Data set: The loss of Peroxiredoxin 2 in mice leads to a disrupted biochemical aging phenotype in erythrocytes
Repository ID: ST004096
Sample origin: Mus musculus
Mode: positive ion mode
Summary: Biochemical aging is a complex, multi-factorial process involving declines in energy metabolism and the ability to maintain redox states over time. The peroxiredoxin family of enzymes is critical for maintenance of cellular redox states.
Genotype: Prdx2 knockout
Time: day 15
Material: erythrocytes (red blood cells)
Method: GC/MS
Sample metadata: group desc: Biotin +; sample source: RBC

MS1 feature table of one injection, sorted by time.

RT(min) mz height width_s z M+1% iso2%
3.38 206.4 2.4e5 2 - - -
3.38 133.1 1.8e5 2 - - -
3.38 52.1 1.5e5 2 - - -
3.38 113.5 1.5e5 1 - - -
3.38 65.2 1.4e5 2 - - -
3.38 132.1 1.2e5 2 - - -
3.38 169.9 1.1e5 2 - - -
3.38 66.8 2.2e5 2 - - -
3.38 202.7 1.3e5 2 - - -
3.38 187.4 1.3e5 1 - - -
3.38 119.1 7.7e4 2 - - -
3.38 98.3 7.3e4 2 - - -
3.39 199.9 9.8e4 1 - - -
3.39 159.4 9.1e4 1 - - -
3.39 63.2 7.4e4 1 - - -
3.41 97.9 6.0e4 4 - - -
3.41 114.3 1.8e5 2 - - -
3.41 84.1 1.7e5 2 - - -
3.41 141.2 1.6e5 2 - - -
3.41 237.3 1.2e5 1 - - -
3.41 128.4 6.1e4 3 - - -
3.42 99.2 1.9e5 2 - - -
3.42 85.0 1.8e5 2 - - -
3.42 53.1 1.6e5 2 - - -
3.42 89.0 9.9e4 2 - - -
3.42 156.2 9.2e4 2 - - -
3.42 139.9 9.1e4 2 - - -
3.42 88.0 7.3e4 2 - - -
3.42 205.4 8.5e4 1 - - -
3.42 113.1 7.2e4 2 - - -
3.43 267.1 1.3e5 1 1 15 21
3.43 221.2 6.2e4 1 - - -
3.44 145.8 7.4e4 1 - - -
3.45 66.1 1.2e5 3 - - -
3.45 114.1 7.6e4 1 - - -
3.45 127.6 6.3e4 3 - - -
3.45 173.2 6.2e4 2 - - -
3.45 129.2 1.6e5 2 - - -
3.45 128.2 1.1e5 3 - - -
3.45 156.8 7.2e4 2 - - -
3.47 187.2 8.1e4 1 - - -
3.47 206.0 7.0e4 5 - - -
3.48 242.1 7.4e4 1 - - -
3.49 71.5 1.4e5 2 - - -
3.49 79.8 2.3e5 2 - - -
3.49 177.7 6.8e4 2 - - -
3.50 132.1 2.4e5 1 - - -
3.50 103.1 2.3e5 1 - - -
3.50 119.0 1.7e5 1 - - -
3.50 118.0 1.4e5 1 - - -
3.50 191.5 1.2e5 3 - - -
3.50 169.8 1.2e5 2 - - -
3.50 187.8 2.6e5 2 - - -
3.50 158.1 2.2e5 1 - - -
3.50 65.9 1.2e5 1 - - -
3.50 51.2 1.1e5 2 - - -
3.50 128.2 1.1e5 1 - - -
3.50 80.5 8.9e4 1 - - -
3.50 83.1 8.0e4 2 - - -
3.50 65.1 6.6e4 1 - - -
3.50 168.7 6.3e4 1 - - -
3.51 96.1 1.0e5 3 - - -
3.51 267.2 6.4e4 1 - - -
3.51 160.3 6.2e4 2 - - -
3.51 206.4 1.3e5 3 - - -
3.51 237.2 1.0e5 1 - - -
3.52 111.3 1.1e5 1 - - -
3.52 52.1 1.3e5 2 - - -
3.52 78.2 6.9e4 4 - - -
3.52 110.9 6.4e4 2 - - -
3.52 67.2 7.3e4 2 - - -
3.54 150.7 2.4e5 2 - - -
3.54 151.2 2.0e5 1 - - -
3.54 178.1 1.2e5 1 - - -
3.54 156.4 7.2e4 1 - - -
3.55 169.3 1.3e5 1 - - -
3.55 64.1 2.3e5 2 - - -
3.55 186.2 1.5e5 1 - - -
3.55 169.9 1.4e5 2 - - -
3.55 78.9 7.7e4 2 - - -
3.56 187.7 2.0e5 2 - - -
3.56 83.3 9.0e4 2 - - -
3.56 155.5 1.7e5 2 - - -
3.56 97.3 1.6e5 1 - - -
3.56 82.2 1.2e5 2 - - -
3.56 66.8 1.1e5 2 - - -
3.57 53.1 2.5e5 1 - - -
3.57 129.1 2.1e5 1 - - -
3.57 154.9 1.9e5 2 - - -
3.57 65.2 1.8e5 2 - - -
3.57 112.2 1.5e5 2 - - -
3.57 88.1 1.5e5 1 - - -
3.57 66.0 1.4e5 1 - - -
3.57 67.3 1.1e5 2 - - -
3.57 126.2 1.1e5 1 - - -
3.57 139.7 1.1e5 2 - - -
3.57 80.9 9.7e4 1 - - -
3.57 117.0 9.1e4 2 - - -
3.57 52.2 7.8e4 2 - - -
3.57 154.2 7.6e4 3 - - -
3.57 119.9 1.6e5 3 - - -
3.59 91.1 6.6e4 2 - - -
3.61 206.6 2.2e5 1 - - -
3.61 148.1 1.5e5 2 - - -
3.61 71.4 1.0e5 2 - - -
3.61 267.2 7.4e4 2 - - -
3.61 130.7 6.7e4 1 - - -
3.63 120.2 1.5e5 3 - - -
3.63 78.0 8.9e4 3 - - -
3.63 103.0 9.6e4 2 - - -
3.64 105.1 2.3e5 2 1 13 -
3.64 91.1 7.0e4 1 - - -
3.64 118.8 6.4e4 2 - - -
3.64 221.1 6.3e4 3 - - -
3.64 104.6 1.6e5 2 - - -
3.64 187.6 1.5e5 2 - - -
3.64 51.1 7.9e4 3 - - -
3.64 67.0 6.8e4 2 - - -
3.65 145.0 1.3e5 3 - - -
3.66 85.3 1.5e5 2 - - -
3.66 145.4 1.2e5 2 - - -
3.66 70.6 1.1e5 2 - - -
3.66 95.9 8.8e4 1 - - -
3.66 54.2 8.8e4 1 - - -
3.66 68.1 6.1e4 2 - - -
3.67 116.0 2.3e5 2 - - -
3.67 128.1 1.5e5 2 - - -
3.67 52.2 6.2e4 2 - - -
3.68 57.1 1.9e5 2 - - -
3.68 100.1 1.9e5 1 - - -
3.68 159.2 1.8e5 1 1 20 13
3.68 115.2 1.4e5 1 - - -
3.68 173.3 1.3e5 1 - - -
3.68 102.1 1.1e5 3 - - -
3.68 101.1 9.6e4 1 - - -
3.68 156.2 7.7e4 1 - - -
3.68 99.2 6.3e4 2 - - -
3.68 129.0 2.5e5 1 - - -
3.68 129.4 1.9e5 2 - - -
3.68 127.6 1.2e5 2 - - -
3.68 98.2 6.3e4 1 - - -
3.70 120.0 1.9e5 4 - - -
3.70 250.2 9.9e4 2 - - -
3.70 194.1 6.9e4 2 - - -
3.70 193.1 2.0e5 2 - - -
3.70 280.2 1.8e5 1 - - -
3.70 208.1 1.6e5 3 - - -
3.70 249.0 1.4e5 1 - - -
3.70 119.1 1.4e5 1 - - -
3.70 209.1 9.8e4 5 - - -
3.70 252.1 6.7e4 1 - - -
3.70 104.3 6.6e4 2 - - -
3.71 105.1 1.5e5 2 1 10 -
3.71 117.1 1.1e5 3 - - -
3.71 63.1 6.0e4 2 - - -
3.71 146.3 1.5e5 2 - - -
3.72 132.9 2.3e5 2 - - -
3.72 55.2 1.1e5 2 - - -
3.72 190.2 9.7e4 3 - - -
3.72 177.1 7.1e4 3 - - -
3.72 175.2 2.3e5 1 - - -
3.72 264.2 1.3e5 1 - - -
3.72 206.2 1.2e5 2 - - -
3.72 224.0 1.1e5 1 - - -
3.72 115.1 9.8e4 2 - - -
3.72 130.4 9.3e4 2 - - -
3.72 145.1 6.3e4 2 - - -
3.73 143.2 7.0e4 1 - - -
3.76 82.2 5.9e4 1 - - -
3.76 149.2 9.0e4 2 - - -
3.76 280.5 8.9e4 2 - - -
3.76 116.0 6.5e4 1 - - -
3.77 95.8 8.3e4 2 - - -
3.78 105.2 1.1e5 1 1 15 18
3.79 93.1 6.0e4 2 - - -
3.79 90.9 5.9e4 1 - - -
3.79 205.5 9.5e4 2 - - -
3.79 52.3 6.3e4 3 - - -
3.80 119.5 6.3e4 4 - - -
3.80 143.2 6.7e4 1 - - -
3.80 86.4 6.6e4 2 - - -
3.81 71.7 1.4e5 2 - - -
3.81 267.1 7.0e4 2 1 30 -
3.81 96.0 8.0e4 3 - - -
3.82 145.3 6.6e4 2 - - -
3.82 57.9 1.0e5 2 - - -
3.83 52.2 6.0e4 2 - - -
3.83 83.8 1.0e5 2 - - -
3.84 116.2 7.5e4 2 - - -
3.85 187.6 1.0e5 2 - - -
3.85 143.0 6.3e4 2 - - -
3.86 117.0 8.1e4 3 - - -
3.86 206.0 7.0e4 3 - - -
3.86 141.0 1.1e5 1 - - -
3.86 209.1 9.9e4 8 - - -
3.86 142.2 9.6e4 1 - - -
3.86 156.3 6.5e4 1 - - -
3.88 131.2 9.6e4 1 - - -
3.88 154.2 9.1e4 2 - - -
3.89 68.1 1.6e5 2 - - -
3.89 113.1 1.5e5 2 - - -
3.89 96.1 1.0e5 1 - - -
3.89 97.2 1.0e5 1 - - -
3.89 67.0 8.5e4 1 - - -
3.89 52.0 6.3e4 2 - - -
3.89 54.1 2.3e5 1 - - -
3.89 182.3 2.2e5 1 - - -
3.89 113.8 2.0e5 2 - - -
3.89 67.9 1.6e5 3 - - -
3.89 106.2 1.5e5 1 - - -
3.89 51.1 1.2e5 2 - - -
3.89 112.8 1.1e5 2 - - -
3.89 153.9 1.1e5 1 - - -
3.89 96.9 1.1e5 2 - - -
3.89 98.9 9.6e4 2 - - -
3.89 50.3 8.3e4 3 - - -
3.89 168.2 7.0e4 1 - - -
3.89 197.2 6.7e4 1 - - -
3.89 66.1 1.1e5 2 - - -
3.91 282.1 1.6e5 1 - - -
3.91 283.1 1.3e5 1 - - -
3.91 133.1 9.4e4 2 - - -
3.91 103.2 8.7e4 1 - - -
3.91 265.1 8.8e4 2 - - -
3.91 79.0 7.5e4 1 - - -
3.91 118.9 5.9e4 2 - - -
3.92 267.0 5.9e4 1 - - -
3.92 61.1 6.1e4 1 - - -
3.94 119.8 8.7e4 1 - - -
3.95 100.2 8.1e4 2 - - -
3.96 133.2 6.7e4 3 - - -
3.96 96.4 7.6e4 2 - - -
3.97 157.2 2.4e5 2 - - -
3.97 129.2 2.3e5 1 - - -
3.97 149.1 8.0e4 3 - - -
3.97 131.2 7.2e4 3 - - -
3.97 101.0 5.9e4 1 - - -
4.00 130.8 7.2e4 3 - - -
4.01 251.1 1.0e5 1 1 24 17
4.02 193.1 1.1e5 4 - - -
4.02 68.4 1.2e5 1 - - -
4.02 100.1 6.1e4 3 - - -
4.03 63.0 6.4e4 2 - - -
4.04 98.1 2.3e5 1 - - -
4.04 55.1 1.8e5 2 - - -
4.04 57.1 1.2e5 2 - - -
4.04 96.1 1.1e5 1 - - -
4.04 84.2 7.8e4 2 - - -
4.04 141.2 7.2e4 1 - - -
4.04 124.1 2.0e5 2 - - -
4.04 54.2 1.5e5 2 - - -
4.04 112.2 1.5e5 1 - - -
4.04 85.2 1.4e5 2 - - -
4.04 125.2 1.2e5 1 - - -
4.04 113.2 9.7e4 2 - - -
4.04 68.1 9.4e4 1 - - -
4.04 53.1 8.4e4 1 - - -
4.04 103.0 6.9e4 1 - - -
4.04 110.3 5.9e4 1 - - -
4.05 129.2 5.9e4 2 - - -
4.05 283.2 6.8e4 2 - - -
4.09 137.1 1.8e5 1 - - -
4.09 99.0 1.8e5 1 - - -
4.09 134.2 1.6e5 1 - - -
4.09 66.1 1.6e5 2 - - -
4.09 116.1 1.5e5 2 - - -
4.09 70.8 1.3e5 1 - - -
4.09 219.8 1.2e5 1 - - -
4.09 159.1 1.2e5 2 - - -
4.09 122.1 9.5e4 1 - - -
4.09 316.9 6.8e4 1 - - -
4.09 130.1 6.6e4 2 - - -
4.09 265.1 2.5e5 2 - - -
4.09 86.1 2.2e5 1 - - -
4.09 178.1 2.1e5 1 - - -
4.09 144.2 1.9e5 2 - - -
4.09 189.1 1.9e5 1 - - -
4.09 316.1 1.7e5 1 - - -
4.09 103.1 1.7e5 1 - - -
4.09 143.2 1.5e5 1 - - -
4.09 191.2 1.4e5 3 - - -
4.09 105.1 1.4e5 1 - - -
4.09 172.1 1.3e5 1 - - -
4.09 57.1 1.3e5 2 - - -
4.09 205.1 1.3e5 2 - - -
4.09 196.1 1.3e5 1 1 20 12
4.09 160.0 1.2e5 1 1 10 -
4.09 87.2 1.1e5 1 - - -
4.09 177.0 1.0e5 1 - - -
4.09 118.1 1.0e5 1 - - -
4.09 155.1 1.0e5 2 - - -
4.09 121.1 9.7e4 2 - - -
4.09 250.3 9.5e4 1 - - -
4.09 209.1 9.4e4 2 - - -
4.09 119.1 9.3e4 2 - - -
4.09 85.1 8.7e4 1 - - -
4.09 206.3 8.4e4 1 - - -
4.09 114.1 7.2e4 2 - - -
4.09 269.0 7.1e4 1 - - -
4.09 84.1 6.4e4 1 - - -
4.09 258.5 6.2e4 1 - - -
4.09 89.1 6.0e4 2 - - -
4.09 144.9 2.0e5 2 - - -
4.09 70.0 1.8e5 2 - - -
4.09 205.3 1.4e5 2 - - -
4.09 52.2 9.4e4 1 - - -
4.09 68.1 7.5e4 1 - - -
4.10 167.1 7.0e4 1 - - -
4.11 187.7 1.2e5 1 - - -
4.12 56.1 1.2e5 2 - - -
4.14 206.5 1.1e5 1 - - -
4.15 170.0 7.6e4 4 - - -
4.16 96.2 8.0e4 1 - - -
4.16 71.3 6.8e4 4 - - -
4.16 170.3 6.0e4 2 - - -
4.16 295.2 1.9e5 1 - - -
4.16 206.1 1.3e5 1 - - -
4.17 146.5 1.8e5 3 - - -
4.18 148.2 1.3e5 4 - - -
4.18 100.2 9.0e4 4 - - -
4.20 225.0 7.6e4 2 - - -
4.20 116.2 6.7e4 1 - - -
4.20 145.4 6.6e4 3 - - -
4.20 318.1 2.4e5 1 - - -
4.20 105.2 7.7e4 1 - - -
4.21 133.1 1.1e5 1 - - -
4.21 66.3 8.8e4 2 - - -
4.21 146.3 8.7e4 3 - - -
4.21 205.2 7.9e4 2 - - -
4.21 57.9 7.8e4 4 - - -
4.23 115.1 9.4e4 2 - - -
4.23 131.1 8.8e4 3 - - -
4.23 189.2 8.5e4 2 - - -
4.24 170.2 7.3e4 2 - - -
4.24 172.2 6.2e4 2 - - -
4.25 206.5 1.2e5 2 - - -
4.25 120.3 5.9e4 2 - - -
4.25 99.9 8.3e4 1 - - -
4.26 209.0 8.7e4 1 - - -
4.26 117.2 6.2e4 5 - - -
4.26 120.1 1.4e5 2 1 14 -
4.29 281.1 1.6e5 3 - - -
4.29 76.1 1.2e5 6 - - -
4.31 57.1 1.3e5 2 - - -
4.31 116.0 8.0e4 2 - - -
4.32 295.2 1.2e5 1 - - -
4.32 71.7 1.1e5 2 - - -
4.32 205.4 6.4e4 1 - - -
4.32 206.2 1.9e5 2 - - -
4.34 70.1 1.1e5 2 - - -
4.34 173.2 6.7e4 1 - - -
4.35 100.0 1.4e5 2 - - -
4.35 56.2 1.4e5 1 - - -
4.36 151.1 6.0e4 2 - - -
4.36 267.1 7.1e4 4 - - -
4.36 189.3 1.6e5 2 - - -
4.36 115.6 9.8e4 2 - - -
4.36 65.1 6.9e4 1 - - -
4.36 60.1 6.0e4 2 - - -
4.37 116.1 2.3e5 1 - - -
4.37 58.1 2.3e5 1 - - -
4.37 71.0 2.1e5 1 - - -
4.37 219.3 1.7e5 1 - - -
4.37 115.1 1.6e5 1 - - -
4.37 101.0 1.4e5 1 - - -
4.37 54.8 1.4e5 2 - - -
4.37 52.1 1.2e5 1 - - -
4.37 55.2 1.2e5 1 - - -
4.37 87.1 1.2e5 1 - - -
4.37 193.2 1.1e5 3 - - -
4.37 145.0 1.1e5 2 - - -
4.37 57.1 9.0e4 2 - - -
4.37 129.2 8.7e4 2 - - -
4.37 132.3 8.1e4 2 - - -
4.37 86.1 8.0e4 1 - - -
4.37 89.0 7.4e4 1 - - -
4.37 102.2 7.3e4 1 - - -
4.37 203.1 6.1e4 1 - - -
4.37 61.1 1.6e5 1 - - -
4.37 66.9 1.2e5 2 - - -
4.37 103.1 1.2e5 1 - - -
4.37 134.1 7.6e4 1 - - -
4.38 51.1 6.5e4 2 - - -
4.38 206.3 1.6e5 2 - - -
4.39 96.0 6.3e4 3 - - -
4.39 52.2 6.4e4 1 - - -
4.40 170.1 8.3e4 2 - - -
4.41 66.3 6.1e4 2 - - -
4.41 130.1 6.1e4 2 - - -
4.43 146.2 7.7e4 2 - - -
4.43 221.0 1.6e5 2 - - -
4.43 222.2 8.7e4 1 - - -
4.43 118.9 8.4e4 1 - - -
4.44 103.0 1.1e5 1 - - -
4.44 133.1 1.1e5 1 - - -
4.44 281.0 1.1e5 3 - - -
4.44 205.3 8.2e4 1 - - -
4.45 191.5 7.9e4 1 - - -
4.45 206.1 6.4e4 1 - - -
4.46 209.0 7.7e4 2 - - -
